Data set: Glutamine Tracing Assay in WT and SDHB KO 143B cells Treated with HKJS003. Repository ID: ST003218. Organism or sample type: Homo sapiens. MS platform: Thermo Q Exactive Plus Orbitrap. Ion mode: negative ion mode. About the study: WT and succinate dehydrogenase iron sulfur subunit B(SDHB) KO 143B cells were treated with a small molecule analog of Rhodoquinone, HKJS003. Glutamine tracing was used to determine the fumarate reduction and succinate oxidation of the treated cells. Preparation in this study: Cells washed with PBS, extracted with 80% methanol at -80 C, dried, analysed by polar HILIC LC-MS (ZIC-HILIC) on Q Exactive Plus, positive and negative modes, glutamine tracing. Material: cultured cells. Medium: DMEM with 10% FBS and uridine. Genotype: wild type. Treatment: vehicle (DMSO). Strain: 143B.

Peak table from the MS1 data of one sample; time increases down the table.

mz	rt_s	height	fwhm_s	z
139.014	599	1.0e5	16	-
187.081	599	1.0e5	7	-
112.003	599	9.7e4	19	-
234.100	599	9.7e4	4	-
253.121	599	9.5e4	4	-
226.110	599	9.5e4	4	-
271.095	599	9.5e4	3	-
222.078	599	9.3e4	4	-
268.095	599	9.1e4	4	-
167.045	599	9.1e4	6	-
254.105	599	8.9e4	4	-
270.100	599	8.8e4	4	-
250.085	599	8.8e4	4	-
167.057	599	8.7e4	6	-
281.116	599	8.6e4	4	-
723.914	599	8.5e4	9	-
101.034	599	8.4e4	10	-
180.989	599	8.3e4	7	-
224.058	599	8.1e4	4	-
244.120	599	8.1e4	4	-
169.097	599	7.6e4	17	-
257.080	599	7.5e4	4	-
154.050	599	7.3e4	7	-
265.121	599	7.2e4	4	-
238.084	599	7.0e4	4	-
235.073	599	7.0e4	4	-
265.085	599	7.0e4	4	-
280.096	599	6.9e4	4	-
545.969	599	9.2e4	16	1
502.921	599	7.0e4	12	1
664.974	601	2.5e5	10	1
296.820	602	4.0e5	30	-
282.021	602	2.5e5	10	-
568.056	602	1.2e5	14	-
587.031	602	1.0e5	14	-
272.000	602	7.5e4	14	-
685.008	603	1.6e5	14	-
83.013	603	8.0e4	13	-
140.071	603	7.0e4	6	-
189.051	605	4.3e5	14	-
129.032	605	7.6e4	6	-
172.105	605	7.1e4	7	-
210.078	606	4.5e5	9	-
172.070	606	1.4e5	7	-
188.094	606	1.1e5	14	-
207.088	606	1.1e5	7	-
218.104	606	1.1e5	10	-
123.030	606	1.0e5	16	-
144.019	606	9.6e4	7	-
273.111	606	9.3e4	4	-
239.069	606	9.0e4	4	-
197.058	606	8.7e4	9	-
119.043	606	8.5e4	6	-
103.034	606	7.9e4	14	-
174.041	606	7.8e4	6	-
189.041	606	7.3e4	17	-
95.060	606	7.1e4	6	-
94.040	606	7.0e4	10	-
107.037	608	1.8e5	9	-
143.035	608	1.3e5	13	-
200.173	608	7.2e4	52	-
121.059	608	6.9e4	7	-
84.019	609	1.3e5	10	-
275.872	609	1.0e5	45	-
190.062	609	8.7e4	12	-
297.820	609	8.7e4	29	-
201.089	609	7.3e4	10	-
319.044	610	1.4e5	14	-
76.003	610	1.2e5	9	-
133.065	610	8.9e4	42	-
129.030	610	7.3e4	6	-
112.003	610	6.8e4	6	-
476.959	612	1.1e5	13	-
199.001	612	1.0e5	10	-
101.034	612	8.3e4	39	-
182.964	612	8.2e4	7	-
349.055	612	1.3e5	17	-
519.053	613	3.0e5	7	1
241.012	613	1.6e5	12	-
416.967	613	1.2e5	10	1
125.060	613	7.6e4	6	-
107.037	615	1.0e5	10	-
431.095	615	7.5e4	13	-
285.073	616	2.8e5	9	1
378.982	616	2.0e5	12	1
401.061	616	1.8e5	9	1
430.098	616	1.0e5	13	-
179.071	616	7.7e4	27	-
125.023	616	6.8e4	16	-
425.081	616	1.9e5	12	-
615.260	616	1.0e5	13	1
563.114	616	8.6e4	10	1
629.276	618	9.1e4	14	-
403.009	618	2.3e5	12	1
284.911	618	2.2e5	25	-
184.985	619	4.4e5	25	-
174.946	621	4.0e5	76	-
287.117	621	9.4e4	10	-
286.120	623	1.5e5	9	-
352.850	623	1.1e5	42	-
